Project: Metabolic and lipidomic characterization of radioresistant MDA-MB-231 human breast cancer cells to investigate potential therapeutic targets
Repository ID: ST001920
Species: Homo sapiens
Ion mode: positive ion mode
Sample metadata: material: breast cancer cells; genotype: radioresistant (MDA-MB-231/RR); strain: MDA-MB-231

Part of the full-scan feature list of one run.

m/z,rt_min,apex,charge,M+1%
1042.9,1.90,2.0e4,1,89
1054.6,1.90,2.2e4,-,-
763.6,1.90,2.0e4,-,-
532.0,1.90,3.2e4,-,-
732.2,1.90,3.1e4,-,-
768.4,1.90,2.9e4,-,-
1170.3,1.90,2.1e4,-,-
747.6,1.90,2.2e4,-,-
944.1,1.90,2.0e4,-,-
1033.9,1.91,2.9e4,-,-
798.6,1.91,2.7e4,-,-
703.7,1.91,2.2e4,-,-
775.4,1.91,3.2e4,-,-
615.1,1.91,3.1e4,-,-
810.6,1.91,2.6e4,1,66
645.0,1.91,2.3e4,-,-
780.4,1.91,2.1e4,-,-
985.4,1.91,3.3e4,-,-
833.1,1.91,3.1e4,-,-
686.1,1.91,2.3e4,-,-
1015.4,1.91,2.1e4,-,-
562.8,1.91,3.9e4,-,-
626.2,1.91,2.6e4,-,-
772.9,1.91,2.5e4,-,-
504.6,1.91,2.4e4,-,-
641.9,1.91,2.1e4,-,-
832.0,1.91,2.9e4,-,-
627.1,1.91,2.4e4,-,-
825.0,1.91,2.2e4,-,-
579.0,1.92,4.1e4,-,-
759.0,1.92,3.8e4,-,-
782.4,1.92,2.5e4,-,-
597.4,1.92,2.3e4,-,-
590.7,1.92,2.3e4,-,-
575.6,1.92,2.2e4,-,-
1038.1,1.92,2.0e4,-,-
790.2,1.92,2.9e4,-,-
563.5,1.92,2.6e4,-,-
944.5,1.92,2.1e4,-,-
793.1,1.92,2.0e4,-,-
817.9,1.92,4.1e4,-,-
1039.2,1.92,2.8e4,-,-
684.1,1.92,2.5e4,-,-
776.4,1.92,2.1e4,-,-
774.4,1.92,3.3e4,-,-
798.0,1.92,2.4e4,-,-
831.1,1.92,2.0e4,-,-
790.1,1.92,3.8e4,1,52
783.8,1.92,2.3e4,-,-
591.7,1.92,2.0e4,-,-
532.2,1.93,3.7e4,-,-
823.7,1.93,2.6e4,-,-
576.8,1.93,2.4e4,-,-
685.1,1.93,2.3e4,-,-
777.2,1.93,2.2e4,-,-
752.5,1.93,2.2e4,-,-
1015.0,1.93,2.2e4,-,-
829.1,1.93,2.1e4,-,-
789.5,1.93,4.3e4,-,-
1035.4,1.93,3.1e4,-,-
641.1,1.93,2.8e4,-,-
537.1,1.93,2.4e4,-,-
593.4,1.93,3.4e4,-,-
762.5,1.94,3.6e4,-,-
810.8,1.94,2.8e4,-,-
630.9,1.94,2.3e4,-,-
746.7,1.94,3.0e4,-,-
684.0,1.94,2.7e4,-,-
641.5,1.94,2.3e4,-,-
812.6,1.94,2.1e4,-,-
831.1,1.94,2.1e4,-,-
593.2,1.94,3.8e4,-,-
579.2,1.94,2.9e4,-,-
750.3,1.94,2.5e4,-,-
703.4,1.94,2.4e4,-,-
628.2,1.94,2.6e4,-,-
580.1,1.94,2.2e4,-,-
721.6,1.94,3.1e4,-,-
1033.4,1.94,2.8e4,-,-
762.8,1.94,2.4e4,-,-
791.2,1.94,2.0e4,-,-
813.4,1.95,2.3e4,-,-
985.0,1.95,2.1e4,-,-
811.3,1.95,2.1e4,-,-
810.1,1.95,2.1e4,-,-
641.8,1.95,2.0e4,-,-
585.2,1.95,3.0e4,-,-
920.3,1.95,2.1e4,-,-
1008.3,1.95,2.0e4,-,-
640.5,1.95,2.2e4,-,-
1019.6,1.95,2.0e4,1,61
703.5,1.95,2.5e4,-,-
733.5,1.95,3.8e4,-,-
797.2,1.95,2.1e4,-,-
766.4,1.96,2.3e4,-,-
822.8,1.96,3.2e4,-,-
986.0,1.96,2.1e4,-,-
797.7,1.96,2.1e4,-,-
1070.2,1.96,2.0e4,-,-
762.4,1.96,4.0e4,-,-
799.8,1.96,3.6e4,-,-
790.0,1.96,3.0e4,-,-
813.7,1.96,2.8e4,-,-
1042.9,1.96,2.4e4,-,-
522.6,1.96,2.1e4,-,-
504.6,1.96,3.0e4,-,-
598.4,1.96,2.3e4,-,-
809.6,1.97,2.3e4,-,-
703.8,1.97,2.1e4,-,-
777.8,1.97,2.1e4,-,-
657.3,1.97,2.3e4,-,-
763.0,1.97,2.6e4,-,-
703.2,1.97,2.3e4,-,-
616.6,1.97,2.0e4,-,-
593.0,1.98,4.4e4,-,-
778.3,1.98,2.2e4,-,-
804.8,1.98,3.2e4,-,-
896.4,1.98,2.7e4,-,-
480.7,1.98,2.5e4,-,-
777.2,1.98,2.3e4,-,-
